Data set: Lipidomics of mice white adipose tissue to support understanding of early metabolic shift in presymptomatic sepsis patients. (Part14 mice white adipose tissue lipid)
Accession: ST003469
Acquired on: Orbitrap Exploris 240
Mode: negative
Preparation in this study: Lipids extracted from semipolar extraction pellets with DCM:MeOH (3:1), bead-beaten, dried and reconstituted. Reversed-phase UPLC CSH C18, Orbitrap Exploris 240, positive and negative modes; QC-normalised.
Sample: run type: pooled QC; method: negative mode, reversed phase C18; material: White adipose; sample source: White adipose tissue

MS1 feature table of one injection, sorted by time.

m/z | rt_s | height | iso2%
731.066 | 131 | 7.1e5 | 62
336.859 | 131 | 6.5e5 | -
339.856 | 131 | 4.4e5 | -
583.117 | 131 | 4.2e5 | -
249.978 | 131 | 3.4e5 | -
293.179 | 131 | 3.3e5 | -
338.859 | 131 | 3.3e5 | -
373.045 | 132 | 2.0e6 | 23
311.169 | 132 | 1.8e6 | -
325.184 | 132 | 1.7e6 | -
320.886 | 132 | 1.1e6 | -
421.226 | 132 | 1.1e6 | -
339.200 | 132 | 1.0e6 | -
357.013 | 132 | 9.0e5 | 18
304.914 | 132 | 7.4e5 | -
693.548 | 132 | 5.6e5 | -
225.008 | 132 | 5.3e5 | -
265.148 | 132 | 5.3e5 | -
277.184 | 132 | 4.9e5 | -
752.510 | 132 | 3.9e5 | -
291.200 | 132 | 3.6e5 | -
417.244 | 132 | 6.3e5 | -
474.192 | 132 | 5.7e5 | -
620.122 | 132 | 5.1e5 | 30
464.163 | 132 | 4.7e5 | -
389.076 | 132 | 3.3e5 | -
445.085 | 133 | 5.5e5 | 27
456.131 | 133 | 5.4e5 | -
431.032 | 134 | 1.2e6 | 24
449.043 | 134 | 9.4e5 | 21
655.065 | 134 | 8.4e5 | 32
221.025 | 134 | 3.6e5 | -
323.885 | 134 | 3.4e5 | -
203.087 | 134 | 1.1e6 | -
303.233 | 134 | 8.2e5 | -
859.345 | 134 | 7.7e5 | -
1026.162 | 134 | 6.8e5 | -
621.007 | 134 | 4.5e5 | -
201.071 | 134 | 3.8e5 | -
508.122 | 135 | 3.4e6 | -
584.078 | 135 | 3.1e6 | 32
953.121 | 135 | 2.6e6 | 87
509.119 | 135 | 2.3e6 | -
300.026 | 135 | 1.2e6 | -
561.055 | 135 | 8.2e5 | -
301.023 | 135 | 7.5e5 | -
1027.159 | 135 | 7.5e5 | -
610.978 | 135 | 5.4e5 | -
655.976 | 136 | 2.9e6 | 62
717.105 | 136 | 2.2e6 | 60
1193.189 | 136 | 8.8e5 | 104
1096.084 | 136 | 8.1e5 | 82
234.762 | 136 | 6.7e5 | -
230.766 | 136 | 5.2e5 | -
620.071 | 136 | 4.4e5 | -
711.073 | 136 | 3.4e5 | -
235.926 | 136 | 3.4e5 | -
680.057 | 136 | 1.7e6 | 31
591.118 | 136 | 9.4e5 | -
645.947 | 136 | 6.7e5 | 79
623.090 | 136 | 5.3e5 | 47
581.049 | 136 | 3.5e5 | -
1247.101 | 136 | 3.1e5 | -
785.092 | 137 | 2.8e6 | -
734.095 | 137 | 2.1e6 | 44
707.075 | 137 | 1.2e6 | 80
1112.121 | 137 | 7.1e5 | 66
599.057 | 137 | 5.5e5 | 37
597.079 | 137 | 4.8e5 | -
760.995 | 137 | 3.6e5 | 83
747.098 | 137 | 3.2e5 | -
816.021 | 138 | 2.9e6 | 54
805.993 | 138 | 2.9e6 | 85
670.030 | 138 | 1.2e6 | -
683.058 | 138 | 1.0e6 | 40
681.096 | 138 | 5.3e5 | -
797.961 | 138 | 4.9e5 | 54
700.021 | 138 | 4.2e5 | 51
796.964 | 138 | 3.8e5 | -
759.073 | 138 | 3.4e5 | 65
537.114 | 138 | 1.7e6 | 35
1128.148 | 138 | 9.4e5 | 82
710.047 | 138 | 8.0e5 | -
600.109 | 138 | 7.8e5 | 28
493.069 | 138 | 6.1e5 | 33
573.087 | 138 | 5.7e5 | 56
1262.138 | 138 | 4.8e5 | 89
210.950 | 138 | 4.6e5 | -
795.964 | 138 | 4.5e5 | -
701.981 | 138 | 4.1e5 | -
712.010 | 138 | 3.8e5 | -
523.059 | 138 | 3.4e5 | -
1159.124 | 138 | 3.1e5 | -
663.975 | 139 | 8.2e5 | -
661.976 | 139 | 6.9e5 | -
1126.167 | 139 | 4.5e5 | -
256.955 | 139 | 3.8e5 | -
451.058 | 139 | 3.6e5 | -
1052.149 | 139 | 1.6e6 | 92
505.141 | 140 | 1.0e6 | -
